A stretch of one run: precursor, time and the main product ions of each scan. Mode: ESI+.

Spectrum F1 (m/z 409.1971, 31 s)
# tall, above 25% of base peak
409.1973 105.0695 319.1664
# medium, 5-25%
233.0784 320.1660 103.0536 229.1335
# short, below 5%
227.1007 106.0740 214.0945 79.0553 290.1613 152.0666 299.1655

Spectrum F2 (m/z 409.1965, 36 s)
# tall, above 25% of base peak
409.1960 105.0699 319.1671
# medium, 5-25%
106.0730 320.1678 214.0960
# short, below 5%
227.1037 248.1353 228.1245 210.0473 229.1340 331.1577 221.0928 197.0901

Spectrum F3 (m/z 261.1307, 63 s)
# tall, above 25% of base peak
261.1304
# medium, 5-25%
171.0853 181.0542 199.0620 162.0805 217.0757 109.0410 125.0956 180.0895
# short, below 5%
107.0844 118.0462 100.0346 126.0516 141.0224

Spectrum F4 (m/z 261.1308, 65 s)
# tall, above 25% of base peak
261.1310
# medium, 5-25%
171.0861 181.0542 199.0635 162.0806 180.0910 118.0457
# short, below 5%
125.0954 217.0733 144.0603 126.9855 143.1068 182.0561 141.0214

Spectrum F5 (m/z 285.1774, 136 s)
# tall, above 25% of base peak
249.1599 221.1645 267.1694
# medium, 5-25%
250.1636 110.0823 193.1691 285.1748 109.0756 283.1500 193.1317 137.1067
# short, below 5%
137.0690 123.0942 138.0739

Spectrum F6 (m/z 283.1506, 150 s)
# tall, above 25% of base peak
193.1703 283.1503
# medium, 5-25%
164.1289 193.1323 265.1494 109.0750 177.1403 194.1725 165.1412 170.0449 163.1282 265.1869 181.1353 137.1046

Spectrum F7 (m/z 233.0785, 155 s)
# tall, above 25% of base peak
158.0956 143.0731 168.0806
# medium, 5-25%
130.0652 146.0588 154.0652 157.0870 156.0793 159.0972 117.0626 214.0873 169.0772 115.0534

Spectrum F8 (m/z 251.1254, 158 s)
# tall, above 25% of base peak
251.1254
# medium, 5-25%
216.1385 234.1496 147.1024 136.0779 160.9893 146.0932 193.0458 161.1072 133.0913 206.1196

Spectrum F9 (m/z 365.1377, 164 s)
# tall, above 25% of base peak
363.1630 305.1570
# medium, 5-25%
86.0964 365.1399 306.1589
# short, below 5%
136.0749 157.1325

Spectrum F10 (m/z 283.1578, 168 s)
# tall, above 25% of base peak
247.1446 177.1382 265.1539
# medium, 5-25%
223.1438 219.1492 248.1458 205.1316 178.1422 281.1318 237.1595 266.1580 191.1556
# short, below 5%
220.1533

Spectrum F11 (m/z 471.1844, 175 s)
# tall, above 25% of base peak
471.1835 308.2217 234.0854
# medium, 5-25%
283.1525 469.2525 440.1615 235.0948 309.2220 185.0395 441.1722 120.0814 127.0383 173.0887 243.0853

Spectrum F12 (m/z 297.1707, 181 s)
# tall, above 25% of base peak
297.1696 279.1685 237.1584 191.1541
# medium, 5-25%
261.1614 219.1476 192.1577 280.1764 262.1647 233.1649
# short, below 5%
235.1433 143.0936 202.1084 173.0968

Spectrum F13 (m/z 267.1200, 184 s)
# tall, above 25% of base peak
248.1642 230.1537 181.1333 267.1167 265.1409 132.0820
# medium, 5-25%
153.1392 165.1386 146.0959 231.1566 249.1507 179.1159 133.0876 149.1045

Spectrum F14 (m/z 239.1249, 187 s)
# tall, above 25% of base peak
221.1640
# medium, 5-25%
193.1693 110.0842 222.1674 239.1256 123.0907
# short, below 5%
124.1000 194.1731 135.0937 237.1587 109.0785 137.1082 111.0811

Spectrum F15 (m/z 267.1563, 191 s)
# tall, above 25% of base peak
267.1556 159.0806
# medium, 5-25%
265.1411 249.1112 129.0695 204.0770 249.1469 170.0961 170.0730 187.0752 144.0565 203.0689 161.0948 131.0859

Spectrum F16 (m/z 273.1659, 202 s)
# tall, above 25% of base peak
273.1663 91.0534
# medium, 5-25%
92.0590
# short, below 5%
105.0712 188.0155 105.0312 171.0940 271.1452 137.0590 108.9719 133.0614 202.1604 271.1978 189.0934

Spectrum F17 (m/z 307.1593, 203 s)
# tall, above 25% of base peak
289.1389 164.0710 136.0754 291.2059 138.0908 132.9952 151.0069
# medium, 5-25%
211.0259 305.1379 273.1935 288.1946 305.1899 287.1845 202.1086

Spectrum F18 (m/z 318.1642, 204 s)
# tall, above 25% of base peak
150.0898 105.0331 149.0581 145.0181 252.1839 150.0604 124.0751 137.0573 162.0890 160.0995 181.0486
# medium, 5-25%
195.1016 316.2274 95.0551

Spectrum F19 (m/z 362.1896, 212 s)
# tall, above 25% of base peak
362.1895
# medium, 5-25%
121.0648 178.0854 181.0511 242.1400 163.0730 277.0974 178.1229 133.0815 359.6840 360.1743 132.0816 95.0531 143.0838

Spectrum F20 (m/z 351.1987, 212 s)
# tall, above 25% of base peak
89.0602 349.1734 133.0862 130.0642 177.1103 335.1934 176.1028 119.0858 190.1131 333.2077 333.1767
# medium, 5-25%
164.0983 334.1971 223.1331

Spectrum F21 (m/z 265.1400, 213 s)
# tall, above 25% of base peak
265.1398 227.0597 209.0476
# medium, 5-25%
249.1425 173.0595 179.0354 145.0625 153.0214 245.0674 190.0614 249.1963 209.1206 207.1003 139.0502

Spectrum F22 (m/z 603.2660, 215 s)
# tall, above 25% of base peak
415.1617 245.0691 227.0577 263.0787
# medium, 5-25%
416.1646 228.0616 307.1506
# short, below 5%
395.2004 246.0708 264.0804 417.1696 181.0501 291.1186 209.0491

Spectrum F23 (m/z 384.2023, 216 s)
# tall, above 25% of base peak
384.2028 258.1350 227.0588
# medium, 5-25%
245.0675 259.1424 382.2180 257.1268 365.1968 366.2462 223.1424 133.0651 381.6934 225.1060 209.0508

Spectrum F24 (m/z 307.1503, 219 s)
# tall, above 25% of base peak
307.1495
# medium, 5-25%
245.1272 305.1332 180.0997
# short, below 5%
161.0984 289.1445 84.0800 246.1418 105.0331 290.2115 125.0765 163.0772 200.1074 264.1625

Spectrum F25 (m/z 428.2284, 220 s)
# tall, above 25% of base peak
428.2278
# short, below 5%
425.2206 425.7198 89.0591 133.0852 233.0669 177.1113 144.0745 277.0939 426.2170 189.0439 218.0954 303.1094 240.1123

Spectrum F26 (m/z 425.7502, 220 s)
# tall, above 25% of base peak
133.0847 423.2339 89.0587 189.0418 423.1987 233.0686 403.2050 177.1123 424.2350 225.1452 409.2708 409.1728 335.1381 240.1060

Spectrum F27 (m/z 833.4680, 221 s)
# tall, above 25% of base peak
833.4672
# short, below 5%
831.2340 89.0589

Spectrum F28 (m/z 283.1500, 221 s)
# tall, above 25% of base peak
283.1496 267.2048 237.1944 184.1678 207.1490
# medium, 5-25%
195.1454 221.1996 131.0851 123.0903 207.1845 194.1405 127.1113 109.0741 249.1956

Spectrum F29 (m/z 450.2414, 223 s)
# tall, above 25% of base peak
450.2406
# short, below 5%
447.2357 447.7316 133.0840 89.0597 177.1108 448.2339 233.0713 277.0912 181.0495 144.0766 433.2521 251.1306 145.0174

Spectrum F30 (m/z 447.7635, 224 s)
# tall, above 25% of base peak
233.0769 234.0812 235.0830
# medium, 5-25%
177.1083 237.1441 133.0870 236.0844 89.0581 251.1729 149.0588 166.0840 103.0401 262.1292 425.2206

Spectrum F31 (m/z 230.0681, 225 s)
# tall, above 25% of base peak
160.9897 105.0327 179.0000 149.0585 197.0109
# medium, 5-25%
147.9822 145.0159 77.0377 161.9927 106.0356 165.9925 215.0217 117.0004 150.0620

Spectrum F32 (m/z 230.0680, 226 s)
# tall, above 25% of base peak
160.9896 105.0327 179.0002 149.0588 197.0106
# medium, 5-25%
147.9827 145.0158 77.0382 215.0210 116.9998 161.9942 165.9919 100.9908 106.0361

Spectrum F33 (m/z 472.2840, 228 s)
# tall, above 25% of base peak
263.1238 89.0593
# medium, 5-25%
233.0766 133.0854 264.1268 267.1180 124.0792 177.1109 261.1073 470.2852 469.2754
# short, below 5%
451.2770 73.0281 283.0230

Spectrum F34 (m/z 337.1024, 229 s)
# tall, above 25% of base peak
335.1814 257.1259 337.1018 321.2174
# medium, 5-25%
318.2037 229.1304 335.1459 179.0019 137.0965 151.1162 119.0841 251.1229 301.2195 167.0712

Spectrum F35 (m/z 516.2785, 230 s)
# tall, above 25% of base peak
516.2784
# short, below 5%
513.2693 89.0592 191.1406 307.1867 513.7716 135.1155 133.0854 166.0895 137.0948 233.0730 175.1479 109.0993 144.0759

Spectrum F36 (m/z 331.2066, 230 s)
# tall, above 25% of base peak
331.2071 149.0586
# medium, 5-25%
257.1246 137.0584 227.1086 151.0732 243.1122 255.1093 131.0473 83.0497 187.1190 227.0634 195.0809 329.1924

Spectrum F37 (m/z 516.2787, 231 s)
# tall, above 25% of base peak
516.2784
# short, below 5%
133.0995 513.2711 137.0944 233.0752 89.0591 135.1159 191.1413 305.1378 513.7699 514.2694 307.1894 175.1474 144.0771

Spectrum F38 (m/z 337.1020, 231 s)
# tall, above 25% of base peak
335.1789 257.1259 285.1206
# medium, 5-25%
243.1122 337.1014 321.2138 258.1276 229.1315 286.1248 215.1235 335.2273 165.1389 160.9890 321.2505

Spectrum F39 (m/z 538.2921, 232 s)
# tall, above 25% of base peak
538.2919
# short, below 5%
477.2422 535.2833 89.0594 133.0847 535.7834 536.2871 177.1098 144.0779 478.2463 479.2354 331.1471 166.0866

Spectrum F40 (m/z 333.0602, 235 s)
# tall, above 25% of base peak
160.9890 333.0573 179.0008 209.1272 173.0484 155.0372 149.1056 149.0649
# medium, 5-25%
191.1133 197.0104 265.1396 331.3362 105.0316 162.0780

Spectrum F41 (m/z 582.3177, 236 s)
# tall, above 25% of base peak
582.3170
# short, below 5%
133.0857 579.3093 89.0588 580.3062 579.8064 443.1610 177.1106 277.0971 144.0758 166.0894 580.8145

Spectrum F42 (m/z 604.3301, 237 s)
# tall, above 25% of base peak
604.3301
# short, below 5%
133.0846 89.0595 601.3186 177.1096 144.0752 166.0886 188.1010 601.8293 602.3311

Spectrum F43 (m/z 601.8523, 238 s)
# tall, above 25% of base peak
133.0841 89.0590 177.1095 124.0803
# medium, 5-25%
102.0660 599.3611 166.0893 337.1078 451.1593 600.3287 155.0968 80.0542 375.1668 131.0684

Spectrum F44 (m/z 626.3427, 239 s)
# tall, above 25% of base peak
626.3428
# medium, 5-25%
623.0261 624.0283
# short, below 5%
133.0839 541.0069 623.3383 144.0750 166.0901 624.3345 177.1118 468.2436 623.8344 89.0580 542.0086

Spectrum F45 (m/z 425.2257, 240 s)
# tall, above 25% of base peak
423.2313 89.0584 133.0844 423.2817
# medium, 5-25%
177.1143 218.0979 407.2860 409.2599 249.1447 391.2549 299.1695 407.2422 408.2384 406.2560

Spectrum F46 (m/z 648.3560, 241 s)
# tall, above 25% of base peak
648.3558
# short, below 5%
133.0852 645.3524 337.1003 177.1104 89.0583 646.3469 144.0750 166.0884 645.8482 188.1035 210.1135

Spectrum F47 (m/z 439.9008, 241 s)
# tall, above 25% of base peak
437.2456 233.0781 438.2389 439.8983
# medium, 5-25%
437.2925 437.8943 225.0790 243.0880 438.2896 419.2140 196.0866 189.0431 237.1058 240.1082

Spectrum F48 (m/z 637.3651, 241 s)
# tall, above 25% of base peak
133.0847 89.0588 144.0758 177.1102 634.3367 166.0885
# medium, 5-25%
635.3464 633.8362 102.0657 637.3731 635.2838 221.1328 634.8461 210.1128

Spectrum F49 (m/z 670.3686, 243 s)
# tall, above 25% of base peak
670.3689
# medium, 5-25%
133.0853
# short, below 5%
177.1106 89.0590 667.3621 668.3666 144.0779 124.0781 102.0653 221.1364 146.0924 349.1686 159.0911 175.0936

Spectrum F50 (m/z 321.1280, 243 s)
# tall, above 25% of base peak
321.1277
# medium, 5-25%
207.1519 133.0988 305.1738 319.1510 302.2112 254.1721 303.2398 208.1306 120.0779 305.2219 105.0331 205.1222 189.0968

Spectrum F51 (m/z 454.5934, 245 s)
# tall, above 25% of base peak
180.0996 452.2669 435.2728 452.2270 247.1270 133.0816 89.0590
# medium, 5-25%
233.0781 166.0836 248.1311 436.2719 437.2402 451.2642 294.2150

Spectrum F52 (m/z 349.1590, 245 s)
# tall, above 25% of base peak
349.1577
# medium, 5-25%
347.1785 105.0318 331.2308 165.1319 332.1672 149.0602 119.0827 314.1730 257.1223 173.0517 331.1530 249.1430 151.1190

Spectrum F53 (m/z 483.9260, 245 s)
# tall, above 25% of base peak
483.9253 133.0854 481.9181 481.2762
# medium, 5-25%
89.0591 177.1117 482.2567 144.0754 482.3171 166.0849 102.0676 124.0804 233.0691 437.2289

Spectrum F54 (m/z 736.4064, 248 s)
# tall, above 25% of base peak
736.4039
# medium, 5-25%
133.0849 733.4019 89.0569 177.1105 407.1955 734.3555
# short, below 5%
385.2034 393.2226 391.2035 446.2060 180.0970 359.1414 456.2493

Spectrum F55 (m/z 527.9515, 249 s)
# tall, above 25% of base peak
527.9513
# medium, 5-25%
525.9442 526.2820 177.1105 133.0834 525.2806 144.0748 526.3267 89.0582 149.0583 124.0799 134.0898 481.2548 319.1442

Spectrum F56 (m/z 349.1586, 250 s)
# tall, above 25% of base peak
349.1586
# short, below 5%
333.1992 347.1796 334.2253 305.1685 261.1065 333.2507 149.1016 332.2269 347.2290 288.1917 193.1319 182.1305 105.0701

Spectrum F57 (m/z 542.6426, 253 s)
# tall, above 25% of base peak
351.2086 217.0780
# medium, 5-25%
352.2112 367.1793 371.1439 215.1268 371.1774 89.0590 540.2896 349.1911 233.0761 337.0984 229.0703 368.1803

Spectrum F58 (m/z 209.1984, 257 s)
# tall, above 25% of base peak
209.1981 152.1286
# medium, 5-25%
105.0318 165.1370 149.0583 139.1216 109.0740 153.1314 95.0578
# short, below 5%
96.0668 166.1424 166.1216 84.9585

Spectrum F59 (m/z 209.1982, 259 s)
# tall, above 25% of base peak
209.1985 105.0316 152.1287 149.0573
# medium, 5-25%
109.0741 139.1212 165.1352 166.1205 91.0506
# short, below 5%
95.0486 84.9605 135.1166 77.0368

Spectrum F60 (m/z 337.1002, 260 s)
# tall, above 25% of base peak
335.1784
# medium, 5-25%
337.0992
# short, below 5%
321.2455 317.1693 319.2272 335.1383 303.2347 293.2086

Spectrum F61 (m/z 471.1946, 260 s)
# tall, above 25% of base peak
309.1435 235.0737 162.0643 161.0565 137.0583
# medium, 5-25%
310.1458 255.0985 277.1185 469.2297 133.0628 142.1566 229.0814 163.0709 147.0423

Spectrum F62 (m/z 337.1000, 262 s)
# tall, above 25% of base peak
335.1776
# medium, 5-25%
337.0992 293.2180 275.2108 319.2337 321.2475
# short, below 5%
105.0693 133.0989 291.1990 137.1032 276.2131 163.1206 317.2082 130.0623

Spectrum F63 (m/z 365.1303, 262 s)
# tall, above 25% of base peak
363.2056 365.1321 363.2667 243.0981 251.1241 105.0323 362.2580 349.1948 160.9872 349.2817 199.1077 176.1054 97.0663 135.0429

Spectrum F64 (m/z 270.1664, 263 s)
# tall, above 25% of base peak
126.0895 100.0740 98.0954
# medium, 5-25%
127.0919 208.1820 99.0790
# short, below 5%
250.1935 137.0567 81.0693

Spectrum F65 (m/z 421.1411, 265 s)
# tall, above 25% of base peak
421.1408
# medium, 5-25%
419.2370 147.0428
# short, below 5%
191.0672 419.1996 157.0824 125.0938 148.0461 333.0911 419.2837 192.0734 171.0994 229.0661 213.1073

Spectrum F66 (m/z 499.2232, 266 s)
# tall, above 25% of base peak
261.1061 497.3508
# medium, 5-25%
262.1088 479.3434 497.2284
# short, below 5%
496.2886 496.3323 499.2294 458.3201 480.3503

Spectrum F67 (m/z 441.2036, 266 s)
# tall, above 25% of base peak
441.2015 233.0737
# medium, 5-25%
438.2922 267.1163 439.2977 211.0900 197.0760 253.1026 245.1333 139.0730
# short, below 5%
111.0802 439.2266 125.0952 157.0838

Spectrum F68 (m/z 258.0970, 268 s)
# tall, above 25% of base peak
160.9879 105.0316 178.9988 197.0090
# medium, 5-25%
163.0724 147.9801 175.0040 215.0199 112.9888 106.0350 161.9926
# short, below 5%
173.0451 77.0381 193.0148

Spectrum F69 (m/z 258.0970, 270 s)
# tall, above 25% of base peak
160.9885 105.0318 178.9987 197.0086
# medium, 5-25%
163.0719 147.9816 215.0197 106.0349 175.0046 165.9918 180.0027 77.0364
# short, below 5%
193.0142 161.9920

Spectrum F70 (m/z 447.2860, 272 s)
# tall, above 25% of base peak
447.2863
# medium, 5-25%
160.9889 445.2705 261.1049 178.9984
# short, below 5%
428.2925 291.1547 369.1915 444.2686 445.2162 197.0106 387.2008 309.1556 175.0909

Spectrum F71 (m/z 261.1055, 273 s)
# tall, above 25% of base peak
261.1052
# medium, 5-25%
160.9880 178.9989 161.9926
# short, below 5%
164.9812 139.0717 105.0330 123.0790 198.0125 197.0098 215.0177 115.0064 180.0024 155.0358

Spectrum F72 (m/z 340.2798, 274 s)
# tall, above 25% of base peak
128.1414 340.2782
# medium, 5-25%
154.1566 227.0562 105.0310 163.0737 245.0644 209.0463 129.1458 235.0016 253.0093 263.0745 204.9675 79.0531

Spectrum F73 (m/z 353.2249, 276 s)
# tall, above 25% of base peak
353.2245 351.2071 307.2338 335.2639
# medium, 5-25%
160.9885 221.1143 109.0731 317.2531 336.2680 308.2335 289.2227 207.1821 333.2530 180.0975

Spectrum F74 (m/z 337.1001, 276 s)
# tall, above 25% of base peak
154.1203 172.1304 198.1459 128.1415
# medium, 5-25%
142.1574 337.0988 109.0996 180.1347 335.1784 272.1979 290.2055 137.0936 127.1092 136.1098

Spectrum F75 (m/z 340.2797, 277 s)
# tall, above 25% of base peak
340.2791 154.1212 172.1300 198.1452 128.1407
# medium, 5-25%
158.1143 180.1357 109.1005 140.1071 142.1568 338.2065 105.0322 338.1062 173.1326

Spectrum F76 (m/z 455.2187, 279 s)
# tall, above 25% of base peak
455.2185
# medium, 5-25%
211.0909 267.1173 245.1344 171.0999
# short, below 5%
452.2623 125.0934 453.2833 268.1194 212.0945 349.2786 97.0997 439.3112 246.1385

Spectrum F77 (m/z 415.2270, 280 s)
# tall, above 25% of base peak
149.0580
# medium, 5-25%
125.0942 97.0996 105.0328 171.0999 415.2248 150.0596 227.1273 233.0748 113.0581
# short, below 5%
242.1173 93.0674 394.3123 83.0841

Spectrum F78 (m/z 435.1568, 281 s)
# tall, above 25% of base peak
435.1564 235.1294 377.1508 175.1091
# medium, 5-25%
317.1320 433.2540 171.0999 227.1234 133.0983 245.1331 125.0943 236.1319 131.0848
# short, below 5%
142.0781

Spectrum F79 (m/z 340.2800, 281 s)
# tall, above 25% of base peak
142.1563 340.2791
# medium, 5-25%
143.1579 338.1895 237.1144 163.0746 105.0313 168.1724 323.2622 158.1165 121.0990 84.0842
# short, below 5%
83.0840 93.0666

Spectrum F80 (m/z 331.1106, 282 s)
# tall, above 25% of base peak
331.1096
# medium, 5-25%
165.1347
# short, below 5%
95.0844 149.0549 81.0691 166.1419 96.0849 105.0659 133.0997 160.1030 105.0314 119.0861 170.0950 69.0697

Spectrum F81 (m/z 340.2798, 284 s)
# tall, above 25% of base peak
340.2799 140.1045 158.1151 184.1306
# medium, 5-25%
142.1569 166.1192 95.0840 159.1183 185.1338 97.0985 105.0319 141.1102 123.0807 112.1099

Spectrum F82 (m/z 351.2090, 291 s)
# tall, above 25% of base peak
351.2094 349.1912
# medium, 5-25%
349.2842 349.2328 332.2535 165.1346 119.0830 335.2624 211.0636 67.0547 109.0995 291.1520 188.1058

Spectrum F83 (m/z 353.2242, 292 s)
# tall, above 25% of base peak
353.2227 351.2088
# medium, 5-25%
335.2662 131.0816 121.0982 351.2612 160.9868
# short, below 5%
333.2488 333.2856 168.0998 217.0761 263.1090 132.0795 207.1441

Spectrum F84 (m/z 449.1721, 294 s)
# tall, above 25% of base peak
449.1716 333.0896
# short, below 5%
334.0943 447.2730 140.1044 233.0728 335.0946 158.1157 271.2024 137.0563 257.0953 446.2448

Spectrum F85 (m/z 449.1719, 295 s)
# tall, above 25% of base peak
449.1718 333.0896
# medium, 5-25%
334.0939
# short, below 5%
233.0746 447.2313 447.2676 158.1150 241.1386 140.1066 105.0311 149.0585 229.0659 446.3189 171.0988

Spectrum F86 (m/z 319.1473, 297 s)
# tall, above 25% of base peak
319.1465
# medium, 5-25%
197.1118
# short, below 5%
302.2444 105.0312 178.9987 303.2399 160.9904 133.0981 146.1028 305.2488 155.0321 147.1145

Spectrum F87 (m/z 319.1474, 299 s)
# tall, above 25% of base peak
319.1462
# medium, 5-25%
197.1122 305.2533
# short, below 5%
302.2410 317.2201 131.0808 134.0981 303.2413 303.2771 93.0705 105.0303 160.9883

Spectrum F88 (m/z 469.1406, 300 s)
# tall, above 25% of base peak
469.1400
# medium, 5-25%
233.0746 128.1417 172.1306 142.1557
# short, below 5%
154.1198 261.1043 467.3428 467.2577 277.0631 257.0753 381.0870 413.3012 467.2936

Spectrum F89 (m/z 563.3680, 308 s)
# tall, above 25% of base peak
563.3681
# short, below 5%
561.3345 561.2591 545.3463 560.3117

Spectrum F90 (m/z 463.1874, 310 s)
# tall, above 25% of base peak
463.1867
# medium, 5-25%
347.1049 233.0738 348.1091
# short, below 5%
461.2074 461.2851 461.3307 280.2591 276.1920 105.0319 460.2883 135.1148 149.0569 271.1120

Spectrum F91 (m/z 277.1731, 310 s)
# tall, above 25% of base peak
277.1727
# medium, 5-25%
95.0831 81.0684 105.0680 109.0994 131.0836 147.1129 161.1311 117.0666 93.0701

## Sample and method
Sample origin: Homo sapiens
Acquired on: maXis
Sample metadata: treatment: after probiotic supplement; method: C18 RP-UHPLC, positive, Bruker maXis Impact; clinical group: pregnant; material: rectal swab
Project: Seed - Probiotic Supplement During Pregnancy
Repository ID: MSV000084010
